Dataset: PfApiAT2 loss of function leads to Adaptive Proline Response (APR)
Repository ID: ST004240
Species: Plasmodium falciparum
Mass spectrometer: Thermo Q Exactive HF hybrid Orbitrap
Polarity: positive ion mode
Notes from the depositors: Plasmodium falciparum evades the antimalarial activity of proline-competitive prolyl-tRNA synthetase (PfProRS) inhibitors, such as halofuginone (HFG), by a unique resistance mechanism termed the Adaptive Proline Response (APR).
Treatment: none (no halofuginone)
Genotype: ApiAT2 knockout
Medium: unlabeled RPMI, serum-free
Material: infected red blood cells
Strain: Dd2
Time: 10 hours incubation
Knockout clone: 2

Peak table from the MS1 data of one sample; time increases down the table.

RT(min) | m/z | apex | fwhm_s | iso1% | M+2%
7.73 | 628.689 | 5.2e5 | 3 | - | -
7.73 | 126.921 | 4.7e5 | 5 | - | -
7.73 | 681.733 | 3.7e5 | 3 | - | -
7.73 | 346.892 | 3.5e5 | 3 | - | -
7.73 | 410.072 | 3.5e5 | 4 | 18 | -
7.73 | 448.028 | 3.3e5 | 3 | - | -
7.73 | 513.812 | 1.1e6 | 3 | 7 | 43
7.73 | 599.771 | 6.6e5 | 3 | - | -
7.73 | 497.838 | 5.0e5 | 4 | - | -
7.73 | 334.160 | 3.8e5 | 7 | - | -
7.73 | 484.892 | 2.7e5 | 3 | - | -
7.74 | 431.848 | 4.2e5 | 3 | - | -
7.74 | 548.697 | 2.7e5 | 4 | - | -
7.74 | 347.887 | 1.8e6 | 3 | 8 | 10
7.74 | 84.044 | 1.1e6 | 4 | 5 | -
7.74 | 413.876 | 6.2e5 | 4 | - | -
7.74 | 581.799 | 4.9e5 | 4 | 11 | 50
7.74 | 331.913 | 4.6e5 | 4 | - | -
7.74 | 446.936 | 3.7e5 | 2 | - | -
7.74 | 397.860 | 3.2e5 | 4 | - | -
7.74 | 435.816 | 2.7e5 | 4 | - | -
7.75 | 104.107 | 2.4e6 | 6 | - | -
7.75 | 245.954 | 2.4e6 | 4 | 6 | 17
7.75 | 562.326 | 2.2e6 | 4 | 35 | -
7.75 | 329.915 | 1.9e6 | 4 | - | -
7.75 | 207.998 | 2.2e6 | 4 | 6 | 8
7.75 | 102.055 | 1.4e6 | 3 | - | -
7.75 | 122.920 | 4.3e5 | 2 | - | -
7.75 | 197.975 | 3.8e5 | 4 | - | -
7.76 | 476.250 | 1.1e6 | 3 | 26 | -
7.76 | 524.371 | 9.2e5 | 4 | 35 | -
7.76 | 552.162 | 3.0e5 | 3 | 37 | -
7.76 | 195.977 | 2.5e6 | 4 | - | -
7.76 | 514.206 | 5.2e5 | 3 | 27 | -
7.77 | 122.930 | 3.1e5 | 5 | - | -
7.78 | 120.066 | 1.3e6 | 5 | - | -
7.78 | 180.003 | 4.3e5 | 5 | - | -
7.79 | 253.095 | 7.7e5 | 3 | 11 | -
7.79 | 291.050 | 4.7e5 | 3 | 13 | -
7.79 | 112.896 | 1.1e6 | 2 | - | -
7.79 | 146.165 | 1.0e6 | 5 | - | -
7.79 | 504.285 | 8.3e5 | 4 | 28 | 10
7.79 | 75.100 | 7.6e5 | 2 | - | -
7.80 | 106.050 | 1.4e6 | 2 | - | -
7.80 | 242.925 | 7.6e5 | 9 | - | -
7.80 | 466.329 | 6.1e5 | 4 | 26 | -
7.80 | 264.844 | 2.9e5 | 2 | - | -
7.80 | 226.951 | 2.6e5 | 1 | - | -
7.80 | 258.899 | 1.6e6 | 6 | - | -
7.80 | 106.951 | 4.5e5 | 10 | - | -
7.80 | 114.893 | 3.1e5 | 3 | - | -
7.81 | 181.961 | 2.4e6 | 4 | - | -
7.81 | 183.960 | 3.9e5 | 3 | - | -
7.81 | 198.876 | 3.3e5 | 7 | - | -
7.81 | 264.865 | 3.0e5 | 6 | - | -
7.81 | 186.213 | 2.8e5 | 3 | - | -
7.81 | 106.050 | 1.6e6 | 1 | 4 | -
7.81 | 165.988 | 9.7e5 | 3 | - | -
7.81 | 72.081 | 4.1e5 | 7 | - | -
7.82 | 102.128 | 2.5e6 | 2 | - | -
7.83 | 75.100 | 1.2e6 | 2 | - | -
7.83 | 301.094 | 6.7e5 | 4 | - | -
7.83 | 106.050 | 1.4e6 | 2 | - | -
7.84 | 146.165 | 1.2e6 | 4 | - | -
7.84 | 158.922 | 7.7e5 | 11 | - | -
7.84 | 132.102 | 3.6e5 | 16 | 8 | -
7.84 | 188.068 | 2.4e6 | 4 | 7 | -
7.84 | 235.092 | 6.0e5 | 4 | 10 | -
7.84 | 293.053 | 5.8e5 | 4 | - | -
7.84 | 205.118 | 3.7e5 | 3 | 14 | -
7.85 | 164.128 | 1.8e6 | 4 | 9 | -
7.85 | 172.094 | 8.5e5 | 4 | 9 | -
7.85 | 212.842 | 7.2e5 | 4 | - | -
7.85 | 151.116 | 3.8e5 | 4 | - | -
7.86 | 171.005 | 2.8e5 | 4 | - | -
7.86 | 104.107 | 1.7e6 | 4 | - | -
7.86 | 144.982 | 9.6e5 | 12 | - | -
7.86 | 510.392 | 9.1e5 | 3 | 30 | 7
7.86 | 180.904 | 9.1e5 | 12 | - | -
7.86 | 196.868 | 8.9e5 | 4 | - | -
7.86 | 548.348 | 7.0e5 | 4 | 31 | 10
7.86 | 251.019 | 6.9e5 | 3 | 9 | 13
7.86 | 174.886 | 5.0e5 | 4 | - | -
7.87 | 102.128 | 2.8e6 | 5 | 7 | -
7.87 | 496.340 | 1.5e6 | 3 | 25 | 6
7.87 | 534.296 | 1.5e6 | 4 | 26 | 8
7.87 | 72.081 | 1.3e6 | 2 | 4 | -
7.87 | 235.045 | 6.3e5 | 3 | 10 | 10
7.87 | 180.894 | 6.3e5 | 5 | - | -
7.87 | 146.980 | 4.7e5 | 12 | - | -
7.87 | 213.064 | 3.1e5 | 3 | 17 | -
7.87 | 219.071 | 2.6e5 | 3 | - | -
7.87 | 158.912 | 2.8e5 | 4 | - | -
7.88 | 197.090 | 5.2e5 | 3 | - | -
7.88 | 246.170 | 4.7e5 | 4 | 15 | -
7.89 | 75.100 | 1.2e6 | 5 | - | -
7.89 | 142.938 | 3.0e5 | 6 | - | -
7.90 | 75.100 | 1.4e6 | 2 | - | -
7.90 | 90.977 | 6.9e5 | 7 | - | -
7.90 | 118.086 | 5.0e5 | 8 | 9 | -
7.90 | 188.228 | 4.1e5 | 16 | - | -
7.90 | 186.213 | 4.1e5 | 13 | - | -
7.90 | 480.345 | 3.6e5 | 5 | 28 | -
7.91 | 131.162 | 3.7e5 | 13 | - | -
7.91 | 386.026 | 8.3e5 | 7 | - | -
7.92 | 102.128 | 3.0e6 | 2 | - | -
7.92 | 546.332 | 8.5e5 | 4 | 28 | 5
7.92 | 508.376 | 6.5e5 | 4 | - | -
7.92 | 518.301 | 4.4e5 | 4 | 28 | -
7.92 | 86.096 | 2.6e5 | 3 | - | -
7.92 | 201.087 | 6.6e5 | 3 | 8 | -
7.92 | 182.118 | 3.0e5 | 3 | - | -
7.93 | 146.165 | 1.3e6 | 8 | 9 | -
7.93 | 142.948 | 7.9e5 | 7 | - | -
7.93 | 226.951 | 4.3e5 | 4 | - | -
7.93 | 164.930 | 4.2e5 | 9 | - | -
7.93 | 219.097 | 3.4e5 | 7 | 11 | -
7.93 | 370.052 | 1.0e6 | 7 | 12 | -
7.93 | 165.967 | 1.0e6 | 3 | - | -
7.93 | 90.091 | 6.4e5 | 3 | - | -
7.93 | 124.087 | 6.4e5 | 10 | - | -
7.93 | 534.332 | 4.0e5 | 4 | 32 | -
7.93 | 143.154 | 3.9e5 | 14 | - | -
7.93 | 496.376 | 3.1e5 | 3 | 33 | -
7.93 | 392.034 | 2.7e5 | 6 | - | -
7.93 | 149.993 | 6.3e5 | 3 | - | -
7.93 | 408.008 | 4.0e5 | 6 | - | -
7.93 | 186.230 | 3.5e5 | 17 | - | -
7.94 | 90.055 | 2.3e6 | 2 | 4 | -
7.94 | 134.019 | 6.6e5 | 4 | - | -
7.94 | 86.096 | 3.8e5 | 2 | - | -
7.95 | 142.948 | 7.7e5 | 1 | - | -
7.95 | 186.214 | 2.9e5 | 2 | - | -
7.95 | 214.079 | 2.7e5 | 12 | - | -
7.96 | 90.977 | 8.5e5 | 4 | - | -
7.96 | 124.087 | 5.9e5 | 2 | - | -
7.96 | 86.096 | 4.8e5 | 2 | - | -
7.96 | 84.911 | 3.2e5 | 5 | - | -
7.96 | 214.079 | 2.9e5 | 6 | - | -
7.96 | 80.948 | 2.8e5 | 2 | - | -
7.96 | 410.410 | 2.8e5 | 4 | 29 | -
7.97 | 142.948 | 8.2e5 | 3 | - | -
7.97 | 205.082 | 3.7e5 | 3 | - | -
7.97 | 520.316 | 2.3e6 | 3 | 26 | -
7.97 | 214.081 | 2.7e5 | 1 | - | -
7.98 | 482.360 | 1.7e6 | 3 | 27 | 4
7.98 | 380.148 | 7.0e5 | 4 | 17 | -
7.98 | 504.342 | 6.1e5 | 3 | 35 | -
7.98 | 327.129 | 4.0e5 | 4 | 31 | -
7.98 | 276.119 | 3.4e5 | 4 | - | -
7.99 | 308.090 | 1.7e6 | 4 | 11 | -
7.99 | 195.080 | 4.4e5 | 3 | - | -
7.99 | 330.072 | 4.2e5 | 4 | 20 | -
7.99 | 214.100 | 2.6e5 | 2 | - | -
7.99 | 90.091 | 3.3e6 | 2 | 5 | -
7.99 | 378.132 | 7.4e5 | 4 | 19 | -
7.99 | 591.072 | 6.3e5 | 2 | 25 | 31
8.00 | 367.030 | 4.0e5 | 5 | - | -
8.00 | 236.071 | 3.3e5 | 14 | - | -
8.00 | 575.098 | 1.1e6 | 2 | 22 | 28
8.00 | 300.047 | 9.1e5 | 4 | - | -
8.01 | 130.086 | 1.5e6 | 1 | - | -
8.01 | 90.091 | 3.1e6 | 2 | 5 | -
8.01 | 183.074 | 2.9e5 | 2 | - | -
8.02 | 284.163 | 2.8e6 | 6 | 12 | -
8.02 | 374.155 | 2.6e6 | 3 | 19 | -
8.02 | 301.041 | 1.1e6 | 3 | - | -
8.02 | 553.116 | 7.6e5 | 2 | - | -
8.02 | 120.102 | 6.3e5 | 9 | - | -
8.02 | 351.056 | 5.6e5 | 7 | - | -
8.02 | 86.060 | 4.7e5 | 2 | - | -
8.02 | 99.091 | 4.4e5 | 1 | - | -
8.02 | 323.009 | 3.7e5 | 2 | - | -
8.02 | 102.091 | 3.3e5 | 18 | - | -
8.02 | 523.163 | 3.3e5 | 2 | - | -
8.02 | 384.394 | 3.1e5 | 4 | - | -
8.02 | 149.023 | 2.9e5 | 5 | - | -
8.02 | 412.111 | 2.8e5 | 2 | - | -
8.02 | 521.168 | 3.3e6 | 6 | - | -
8.02 | 537.142 | 3.2e6 | 2 | 19 | 15
8.02 | 161.092 | 1.4e6 | 3 | - | -
8.02 | 302.114 | 6.9e5 | 5 | - | -
8.02 | 285.065 | 5.2e5 | 3 | - | -
8.02 | 281.055 | 5.1e5 | 5 | - | -
8.02 | 396.137 | 3.4e5 | 2 | - | -
8.02 | 241.096 | 3.2e5 | 1 | - | -
8.02 | 636.334 | 6.1e5 | 2 | - | -
8.02 | 797.221 | 5.5e5 | 6 | 50 | -
8.02 | 791.212 | 3.5e5 | 4 | - | -
8.02 | 414.233 | 2.9e5 | 2 | - | -
8.03 | 370.163 | 1.3e6 | 3 | - | -
8.03 | 612.253 | 7.6e5 | 3 | - | -
8.03 | 760.268 | 6.9e5 | 4 | - | -
8.03 | 242.113 | 4.5e5 | 2 | - | -
8.03 | 264.087 | 4.3e5 | 6 | - | -
8.04 | 99.091 | 7.3e5 | 2 | - | -
8.04 | 586.168 | 3.0e5 | 4 | - | -
8.04 | 76.039 | 6.9e5 | 2 | - | -
8.05 | 277.049 | 7.8e5 | 6 | - | -
8.05 | 217.107 | 3.1e5 | 13 | - | -
8.05 | 242.098 | 2.7e5 | 4 | - | -
8.05 | 715.302 | 8.9e5 | 3 | 40 | -
8.05 | 152.036 | 3.8e5 | 3 | - | -
8.06 | 177.087 | 2.4e6 | 4 | - | -
8.06 | 753.257 | 2.2e6 | 3 | 32 | 23
8.06 | 261.073 | 8.4e5 | 5 | - | -
8.06 | 239.529 | 4.5e5 | 5 | - | -
8.06 | 240.104 | 3.8e6 | 4 | - | -
8.06 | 775.239 | 1.2e6 | 5 | 37 | 29
8.06 | 81.919 | 4.4e5 | 3 | - | -
8.06 | 759.265 | 2.2e6 | 4 | - | -
8.06 | 371.158 | 1.2e6 | 3 | - | -
8.06 | 76.039 | 1.2e6 | 2 | - | -
8.06 | 261.076 | 7.3e5 | 6 | - | -
8.06 | 99.091 | 6.1e5 | 2 | - | -
8.06 | 781.247 | 5.7e5 | 6 | - | -
8.06 | 207.097 | 5.1e5 | 5 | - | -
8.06 | 238.687 | 5.0e5 | 5 | - | -
8.06 | 415.185 | 4.7e5 | 2 | - | -
8.06 | 199.069 | 4.3e5 | 3 | - | -
8.06 | 761.263 | 4.2e5 | 5 | - | -
8.07 | 102.128 | 1.4e6 | 2 | - | -
8.07 | 312.195 | 4.6e5 | 6 | - | -
8.07 | 131.118 | 4.3e5 | 5 | - | -
8.07 | 242.113 | 3.3e5 | 2 | - | -
8.07 | 277.077 | 6.2e5 | 2 | - | -
8.07 | 261.102 | 5.7e5 | 2 | - | -
8.07 | 468.344 | 3.5e5 | 4 | - | -
8.08 | 469.196 | 8.9e5 | 3 | - | -
8.08 | 87.055 | 1.0e6 | 5 | - | -
8.08 | 130.050 | 7.8e5 | 2 | - | -
8.08 | 116.034 | 6.4e5 | 7 | - | -
8.08 | 483.211 | 5.5e5 | 2 | - | -
8.09 | 299.157 | 7.3e5 | 1 | - | -
8.09 | 522.172 | 6.6e5 | 6 | - | -
8.09 | 90.977 | 5.7e5 | 7 | - | -
8.09 | 106.086 | 4.3e5 | 4 | - | -
8.09 | 300.150 | 3.5e5 | 2 | - | -
8.09 | 272.160 | 4.3e5 | 3 | - | -
8.10 | 134.117 | 2.1e6 | 2 | 6 | -
8.10 | 155.042 | 1.8e6 | 5 | - | -
8.10 | 559.124 | 1.5e6 | 2 | 17 | 15
8.10 | 543.150 | 1.3e6 | 2 | 16 | -
8.10 | 284.073 | 8.9e5 | 4 | - | -
8.10 | 575.098 | 7.6e5 | 1 | - | -
8.10 | 122.925 | 2.9e5 | 4 | - | -
8.10 | 152.068 | 2.8e6 | 1 | - | -
8.10 | 300.047 | 8.2e5 | 4 | - | -
8.10 | 171.016 | 5.8e5 | 3 | - | -
8.11 | 315.017 | 3.8e6 | 2 | 10 | 17
8.11 | 434.130 | 8.7e5 | 2 | 17 | -
8.11 | 192.999 | 6.6e5 | 3 | - | -
8.11 | 232.129 | 4.8e5 | 3 | - | -
8.11 | 450.104 | 4.7e5 | 2 | 22 | -
8.11 | 177.024 | 8.6e5 | 4 | - | -
8.11 | 208.972 | 4.0e5 | 2 | - | -
8.11 | 214.079 | 2.9e5 | 8 | - | -
8.11 | 186.213 | 2.8e5 | 4 | - | -
8.11 | 760.582 | 2.6e5 | 1 | - | -
8.12 | 303.129 | 4.1e5 | 2 | - | -
8.12 | 190.024 | 2.4e6 | 2 | 8 | 9
8.12 | 131.083 | 6.1e5 | 4 | - | -
8.12 | 325.110 | 6.0e5 | 2 | - | -
8.12 | 205.998 | 4.6e5 | 2 | - | -
8.12 | 343.161 | 4.0e5 | 4 | - | -
8.12 | 454.189 | 2.6e5 | 2 | - | -
8.13 | 168.042 | 1.1e6 | 2 | 8 | -
8.13 | 275.061 | 9.6e5 | 4 | - | -
8.13 | 356.363 | 3.2e5 | 4 | - | -
8.13 | 70.065 | 1.1e6 | 1 | - | -
8.14 | 88.039 | 4.3e5 | 11 | - | -
8.14 | 253.079 | 3.8e6 | 3 | 10 | -
8.14 | 269.053 | 1.1e6 | 3 | - | -
8.14 | 291.035 | 5.5e5 | 3 | - | -
8.14 | 232.154 | 7.2e5 | 3 | 13 | -
8.14 | 246.144 | 4.0e5 | 3 | - | -
8.15 | 302.134 | 1.5e6 | 3 | 15 | -
8.15 | 284.100 | 5.0e5 | 2 | - | -
8.15 | 117.074 | 2.9e6 | 2 | - | -
8.15 | 124.087 | 1.3e6 | 2 | - | -
8.15 | 144.982 | 8.3e5 | 10 | - | -
8.15 | 141.958 | 3.2e5 | 1 | - | -
8.15 | 186.214 | 3.0e5 | 3 | - | -
8.15 | 182.985 | 3.0e5 | 1 | - | -
8.16 | 84.044 | 1.5e6 | 2 | - | -
8.16 | 289.077 | 1.2e6 | 5 | 12 | -
8.16 | 186.213 | 3.4e5 | 8 | - | -
8.16 | 483.211 | 3.3e5 | 3 | 22 | -
8.17 | 152.032 | 2.2e6 | 4 | - | -
8.17 | 230.113 | 8.6e5 | 3 | - | -
8.17 | 246.110 | 5.4e5 | 3 | - | -
8.17 | 285.067 | 3.6e5 | 2 | - | -
8.17 | 305.050 | 7.9e5 | 4 | - | -
8.17 | 252.095 | 7.0e5 | 4 | 13 | -
8.17 | 335.111 | 3.1e5 | 3 | - | -
8.18 | 268.069 | 2.0e6 | 4 | 11 | 9
8.18 | 116.066 | 7.6e5 | 2 | - | -
8.18 | 71.068 | 4.3e5 | 1 | - | -
8.18 | 297.155 | 3.3e5 | 3 | - | -
8.18 | 148.073 | 3.0e5 | 4 | - | -
8.18 | 321.024 | 2.9e5 | 3 | - | -
8.18 | 151.048 | 2.7e6 | 4 | 5 | -
8.18 | 316.150 | 2.0e6 | 3 | 14 | -
8.18 | 134.045 | 1.2e6 | 16 | 6 | -
8.18 | 101.071 | 8.9e5 | 4 | - | -
8.18 | 338.132 | 3.2e5 | 5 | - | -
8.18 | 200.128 | 4.7e5 | 3 | - | -
8.18 | 290.134 | 2.6e5 | 4 | - | -
8.19 | 205.082 | 2.2e6 | 4 | - | -
8.19 | 167.022 | 9.6e5 | 5 | - | -
8.19 | 187.071 | 4.6e5 | 3 | - | -
8.19 | 186.230 | 2.7e5 | 5 | - | -
8.19 | 149.080 | 2.7e5 | 4 | - | -
8.19 | 191.040 | 3.2e6 | 6 | 8 | -
8.19 | 207.014 | 1.9e6 | 6 | - | -
8.19 | 168.006 | 2.6e5 | 5 | - | -
8.20 | 375.065 | 2.9e5 | 3 | - | -
8.20 | 359.091 | 2.6e5 | 3 | - | -
8.20 | 116.066 | 2.4e6 | 3 | - | -
8.20 | 227.064 | 6.5e5 | 5 | - | -
8.21 | 138.052 | 3.3e6 | 1 | - | -
8.21 | 127.050 | 3.5e5 | 6 | - | -
8.21 | 107.070 | 3.1e5 | 32 | - | -
8.22 | 335.313 | 1.7e6 | 18 | - | -
8.22 | 222.988 | 9.7e5 | 3 | - | -
8.23 | 236.071 | 3.9e5 | 4 | - | -
8.23 | 328.085 | 1.0e6 | 4 | - | -
8.23 | 275.097 | 6.4e5 | 3 | - | -
8.23 | 465.130 | 5.9e5 | 4 | - | -
8.23 | 178.009 | 3.0e5 | 5 | - | -
8.23 | 158.922 | 2.9e5 | 6 | - | -
8.24 | 434.124 | 3.5e6 | 3 | - | -
8.24 | 313.053 | 2.0e6 | 3 | - | -
8.24 | 412.142 | 9.4e5 | 3 | - | -
8.24 | 450.099 | 8.2e5 | 3 | - | -
8.24 | 571.170 | 8.1e5 | 3 | - | -
8.24 | 164.930 | 4.9e5 | 4 | - | -
8.24 | 417.038 | 4.3e5 | 3 | - | -
8.24 | 287.063 | 3.0e5 | 3 | - | -
8.24 | 156.042 | 2.7e5 | 5 | - | -
8.25 | 154.026 | 2.3e6 | 3 | - | -
8.25 | 258.011 | 4.0e5 | 3 | - | -
8.25 | 587.142 | 2.7e5 | 3 | - | -
8.25 | 315.053 | 4.9e5 | 3 | - | -
8.25 | 178.006 | 4.1e5 | 2 | - | -
8.25 | 279.993 | 4.0e5 | 3 | - | -
8.25 | 354.169 | 3.8e5 | 7 | - | -
8.25 | 293.071 | 3.5e5 | 3 | - | -
8.25 | 309.035 | 2.6e5 | 2 | - | -
8.26 | 249.108 | 3.6e6 | 4 | 15 | -
8.26 | 284.331 | 1.6e6 | 19 | - | -
8.26 | 191.982 | 1.4e6 | 3 | - | -
8.26 | 271.090 | 8.8e5 | 4 | - | -
8.26 | 365.066 | 7.9e5 | 3 | - | -
8.26 | 435.128 | 6.2e5 | 3 | - | -
8.26 | 381.040 | 5.3e5 | 3 | - | -
8.26 | 344.058 | 4.2e5 | 3 | - | -
8.26 | 177.012 | 4.0e5 | 5 | - | -
8.26 | 583.125 | 4.0e5 | 4 | - | -
8.26 | 329.027 | 3.4e5 | 3 | - | -
8.26 | 227.102 | 3.1e5 | 3 | - | -
8.26 | 120.066 | 3.1e5 | 3 | - | -
8.26 | 314.057 | 3.0e5 | 2 | - | -
8.26 | 572.172 | 2.8e5 | 3 | - | -
8.26 | 180.904 | 3.2e5 | 7 | - | -
8.27 | 142.948 | 1.2e6 | 5 | - | -
8.27 | 505.162 | 7.6e5 | 3 | - | -
8.27 | 163.071 | 3.7e5 | 3 | - | -
8.27 | 225.121 | 3.4e5 | 3 | - | -
8.27 | 642.205 | 2.6e5 | 2 | - | -
8.27 | 385.128 | 8.6e5 | 4 | 19 | -
8.27 | 241.095 | 4.7e5 | 2 | - | -
8.27 | 384.090 | 3.8e5 | 2 | - | -
8.27 | 312.191 | 2.6e5 | 3 | - | -
8.28 | 368.116 | 1.4e6 | 3 | - | -
8.28 | 354.096 | 3.5e5 | 5 | - | -
8.28 | 285.334 | 3.3e5 | 2 | - | -
8.29 | 203.139 | 2.5e6 | 4 | 12 | -
8.30 | 231.071 | 3.3e6 | 5 | - | -
8.30 | 186.230 | 2.8e5 | 3 | - | -
8.30 | 134.117 | 2.6e5 | 4 | - | -
8.30 | 576.198 | 3.7e5 | 2 | - | -
8.30 | 214.100 | 3.0e5 | 1 | - | -
8.31 | 123.081 | 4.3e5 | 3 | - | -
8.31 | 248.163 | 3.1e6 | 7 | 17 | -
8.31 | 439.153 | 1.9e6 | 3 | 16 | -
8.31 | 247.045 | 1.2e6 | 5 | - | -
8.31 | 234.108 | 6.5e5 | 3 | - | -
8.31 | 471.101 | 5.2e5 | 3 | - | -
8.31 | 232.075 | 3.1e5 | 4 | - | -
8.31 | 130.159 | 3.2e6 | 4 | - | -
8.31 | 125.090 | 2.2e6 | 7 | 5 | -
8.31 | 263.019 | 4.0e5 | 4 | - | -
8.32 | 186.112 | 1.5e6 | 3 | - | -
8.32 | 188.105 | 1.2e6 | 3 | - | -
8.32 | 247.179 | 1.0e6 | 6 | - | -
8.32 | 247.177 | 9.4e5 | 6 | - | -
8.32 | 299.058 | 2.6e5 | 3 | - | -
8.32 | 83.060 | 3.0e5 | 2 | - | -
8.33 | 225.063 | 2.7e6 | 3 | 8 | -
